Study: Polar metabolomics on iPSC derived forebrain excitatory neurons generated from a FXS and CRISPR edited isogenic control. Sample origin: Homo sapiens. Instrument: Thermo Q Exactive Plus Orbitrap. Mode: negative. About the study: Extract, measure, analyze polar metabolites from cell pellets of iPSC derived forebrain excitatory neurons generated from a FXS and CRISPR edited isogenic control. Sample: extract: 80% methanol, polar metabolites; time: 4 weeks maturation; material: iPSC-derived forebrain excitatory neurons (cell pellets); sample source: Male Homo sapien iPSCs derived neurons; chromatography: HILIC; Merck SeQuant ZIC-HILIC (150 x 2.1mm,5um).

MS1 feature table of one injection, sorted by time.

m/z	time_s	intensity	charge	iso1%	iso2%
141.030	912	5.6e4	-	-	-
192.077	912	5.2e4	-	-	-
117.055	912	3.9e4	-	-	-
160.892	912	3.6e4	-	-	-
167.045	912	3.5e4	-	-	-
185.118	912	3.5e4	-	-	-
107.060	912	3.2e4	-	-	-
174.030	913	5.3e4	-	-	-
181.051	913	4.5e4	-	-	-
188.046	913	4.4e4	-	-	-
234.100	913	4.3e4	-	-	-
92.032	913	3.9e4	-	-	-
145.040	913	3.9e4	-	-	-
181.072	913	3.7e4	-	-	-
189.089	913	3.7e4	-	-	-
156.031	913	3.6e4	-	-	-
270.111	913	3.5e4	-	-	-
224.058	913	3.3e4	-	-	-
136.039	913	3.2e4	-	-	-
256.095	913	3.2e4	-	-	-
244.120	913	3.2e4	-	-	-
233.068	913	3.1e4	-	-	-
200.173	917	4.5e4	-	-	-
103.039	917	4.2e4	-	-	-
176.935	919	3.5e4	-	-	-
117.020	920	2.3e5	-	-	-
152.046	920	2.1e5	-	-	-
226.073	920	1.1e5	-	-	-
144.019	920	9.1e4	-	-	-
94.040	920	8.5e4	-	-	-
132.030	920	7.6e4	-	-	-
267.100	920	7.6e4	-	-	-
76.003	920	7.2e4	-	-	-
119.035	920	6.2e4	-	-	-
109.003	920	6.0e4	-	-	-
130.929	920	5.9e4	-	-	-
108.032	920	5.6e4	-	-	-
92.032	920	5.6e4	-	-	-
164.057	920	5.4e4	-	-	-
164.065	920	5.2e4	-	-	-
206.068	920	4.9e4	-	-	-
187.098	920	4.7e4	-	-	-
227.105	920	4.7e4	-	-	-
135.038	920	4.4e4	-	-	-
176.065	920	4.1e4	-	-	-
153.066	920	4.1e4	-	-	-
171.031	920	4.0e4	-	-	-
217.084	920	4.0e4	-	-	-
92.013	920	3.9e4	-	-	-
252.089	920	3.7e4	-	-	-
265.085	920	3.5e4	-	-	-
201.041	920	3.5e4	-	-	-
151.070	920	3.4e4	-	-	-
227.094	920	3.3e4	-	-	-
215.105	920	3.3e4	-	-	-
91.039	922	3.8e4	-	-	-
72.008	922	3.4e4	-	-	-
160.892	923	3.2e4	-	-	-
122.966	925	3.2e4	-	-	-
140.965	926	3.6e4	-	-	-
71.012	926	3.5e4	-	-	-
94.037	926	3.3e4	-	-	-
117.019	929	1.6e5	-	-	-
93.044	929	5.0e4	-	-	-
185.118	929	3.5e4	-	-	-
95.060	929	3.3e4	-	-	-
181.072	929	3.2e4	-	-	-
151.039	929	3.2e4	-	-	-
115.014	931	4.9e4	-	-	-
112.003	931	3.5e4	-	-	-
187.081	931	3.1e4	-	-	-
117.020	933	1.7e5	-	-	-
92.013	933	4.6e4	-	-	-
188.082	933	3.8e4	-	-	-
171.030	933	3.5e4	-	-	-
135.894	933	3.1e4	-	-	-
122.054	935	3.5e4	-	-	-
136.014	936	5.6e4	-	-	-
109.003	936	5.1e4	-	-	-
126.019	936	4.9e4	-	-	-
206.068	936	4.7e4	-	-	-
196.910	936	4.1e4	-	-	-
153.066	936	3.8e4	-	-	-
71.012	936	3.5e4	-	-	-
197.046	936	3.4e4	-	-	-
181.051	936	3.3e4	-	-	-
139.014	936	3.3e4	-	-	-
147.019	936	3.2e4	-	-	-
118.008	936	3.1e4	-	-	-
196.935	941	3.7e4	-	-	-
116.923	944	4.2e4	-	-	-
135.894	944	3.9e4	-	-	-
176.065	944	3.4e4	-	-	-
161.035	944	3.3e4	-	-	-
199.098	944	3.1e4	-	-	-
72.008	945	4.3e4	-	-	-
217.084	945	4.2e4	-	-	-
231.100	945	3.9e4	-	-	-
168.077	945	3.9e4	-	-	-
216.052	945	3.6e4	-	-	-
115.014	948	8.1e4	-	-	-
168.041	948	6.5e4	-	-	-
135.038	948	6.0e4	-	-	-
256.084	948	5.7e4	-	-	-
188.046	948	4.8e4	-	-	-
124.014	948	4.7e4	-	-	-
174.030	948	4.1e4	-	-	-
233.068	948	4.0e4	-	-	-
71.012	948	3.8e4	-	-	-
198.041	948	3.8e4	-	-	-
262.095	948	3.5e4	-	-	-
122.966	948	3.4e4	-	-	-
155.107	951	3.4e4	-	-	-
196.909	952	3.1e4	-	-	-
93.000	954	3.1e4	-	-	-
141.066	955	4.2e4	-	-	-
141.091	955	3.1e4	-	-	-
188.082	957	4.3e4	-	-	-
92.013	957	3.5e4	-	-	-
235.083	957	3.4e4	-	-	-
190.081	957	3.3e4	-	-	-
121.003	957	3.3e4	-	-	-
131.060	957	3.1e4	-	-	-
233.068	957	3.1e4	-	-	-
127.014	960	4.2e4	-	-	-
94.037	960	3.9e4	-	-	-
170.996	960	3.2e4	-	-	-
189.089	960	3.1e4	-	-	-
199.133	962	3.4e4	-	-	-
149.082	964	4.4e4	-	-	-
74.992	965	1.3e5	-	-	-
148.961	965	3.3e4	-	-	-
187.081	965	3.3e4	-	-	-
115.014	967	4.7e4	-	-	-
174.030	967	3.6e4	-	-	-
176.935	967	3.5e4	-	-	-
117.020	968	1.8e5	-	-	-
220.084	968	7.5e4	-	-	-
123.038	968	5.4e4	-	-	-
206.068	968	4.4e4	-	-	-
194.056	968	4.4e4	-	-	-
167.045	968	4.4e4	-	-	-
160.070	968	4.2e4	-	-	-
168.041	968	4.2e4	-	-	-
203.076	968	3.5e4	-	-	-
92.013	968	3.4e4	-	-	-
122.054	968	3.4e4	-	-	-
216.052	968	3.4e4	-	-	-
126.030	970	7.3e4	-	-	-
126.019	970	4.8e4	-	-	-
153.066	970	4.5e4	-	-	-
181.051	970	4.3e4	-	-	-
92.032	970	4.3e4	-	-	-
217.084	970	4.3e4	-	-	-
131.043	970	4.1e4	-	-	-
181.072	970	4.1e4	-	-	-
188.082	970	4.0e4	-	-	-
116.923	970	4.0e4	-	-	-
119.043	970	4.0e4	-	-	-
168.077	970	3.9e4	-	-	-
195.067	970	3.9e4	-	-	-
121.003	970	3.5e4	-	-	-
123.066	970	3.3e4	-	-	-
163.039	970	3.3e4	-	-	-
240.100	970	3.2e4	-	-	-
139.061	970	3.2e4	-	-	-
256.095	970	3.1e4	-	-	-
109.003	971	4.8e4	-	-	-
141.091	971	3.2e4	-	-	-
76.003	973	6.0e4	-	-	-
72.992	973	4.4e4	-	-	-
176.065	976	3.2e4	-	-	-
196.909	976	3.1e4	-	-	-
216.934	977	3.2e4	-	-	-
174.030	977	3.1e4	-	-	-
199.133	978	3.7e4	-	-	-
151.039	978	3.4e4	-	-	-
161.035	978	3.3e4	-	-	-
220.899	978	3.1e4	-	-	-
117.020	980	1.3e5	-	-	-
216.052	980	3.1e4	-	-	-
115.014	981	4.4e4	-	-	-
194.056	981	3.5e4	-	-	-
